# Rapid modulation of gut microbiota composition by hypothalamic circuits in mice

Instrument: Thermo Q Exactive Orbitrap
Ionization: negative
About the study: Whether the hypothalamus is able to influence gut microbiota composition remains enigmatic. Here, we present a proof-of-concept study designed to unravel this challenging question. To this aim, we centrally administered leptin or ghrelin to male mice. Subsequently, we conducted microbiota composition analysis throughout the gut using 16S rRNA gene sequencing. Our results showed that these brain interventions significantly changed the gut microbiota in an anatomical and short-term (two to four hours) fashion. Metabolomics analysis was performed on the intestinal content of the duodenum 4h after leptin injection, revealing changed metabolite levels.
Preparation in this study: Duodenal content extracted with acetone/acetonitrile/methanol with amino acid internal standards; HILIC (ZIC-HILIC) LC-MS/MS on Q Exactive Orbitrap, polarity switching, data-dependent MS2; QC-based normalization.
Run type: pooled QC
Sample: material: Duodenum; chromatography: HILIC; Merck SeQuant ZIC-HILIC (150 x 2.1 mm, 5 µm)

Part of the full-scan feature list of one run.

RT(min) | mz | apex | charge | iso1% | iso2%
31.83 | 291.8986 | 2.7e4 | - | - | -
31.83 | 82.0302 | 2.1e4 | - | - | -
31.88 | 146.9840 | 2.6e4 | - | - | -
31.88 | 180.9737 | 2.2e4 | - | - | -
31.88 | 189.0416 | 2.2e4 | - | - | -
31.88 | 146.9195 | 1.4e4 | - | - | -
31.94 | 112.9926 | 4.2e4 | - | - | -
31.99 | 130.9937 | 3.1e4 | - | - | -
31.99 | 181.9483 | 2.8e4 | - | - | -
31.99 | 119.0263 | 2.8e4 | - | - | -
31.99 | 157.0517 | 2.4e4 | - | - | -
32.04 | 91.0226 | 3.6e4 | - | - | -
32.04 | 162.8331 | 3.2e4 | - | - | -
32.04 | 90.9868 | 3.1e4 | - | - | -
32.04 | 203.0355 | 2.7e4 | - | - | -
32.10 | 84.0207 | 2.6e4 | - | - | -
32.15 | 140.9873 | 9.7e4 | - | - | -
32.15 | 61.9901 | 6.9e4 | - | - | -
32.15 | 152.9970 | 3.3e4 | - | - | -
32.15 | 179.0218 | 2.8e4 | - | - | -
32.15 | 98.9076 | 2.7e4 | - | - | -
32.15 | 167.0472 | 2.5e4 | - | - | -
32.15 | 112.8972 | 2.4e4 | - | - | -
32.15 | 177.9142 | 2.3e4 | - | - | -
32.21 | 149.9893 | 3.9e4 | - | - | -
32.21 | 224.8278 | 2.5e4 | - | - | -
32.21 | 148.0163 | 2.1e4 | - | - | -
32.26 | 66.0097 | 4.4e5 | - | - | -
32.26 | 137.0004 | 7.1e4 | - | - | -
32.26 | 201.9068 | 2.7e4 | - | - | -
32.26 | 91.0222 | 2.5e4 | - | - | -
32.26 | 150.0319 | 2.4e4 | - | - | -
32.26 | 203.0567 | 2.3e4 | - | - | -
32.26 | 119.9870 | 2.1e4 | - | - | -
32.26 | 167.9043 | 1.9e4 | - | - | -
32.31 | 146.9610 | 5.5e4 | - | - | -
32.31 | 467.3012 | 2.6e4 | - | - | -
32.31 | 329.9222 | 2.5e4 | - | - | -
32.31 | 316.9106 | 2.4e4 | - | - | -
32.31 | 117.0571 | 2.2e4 | - | - | -
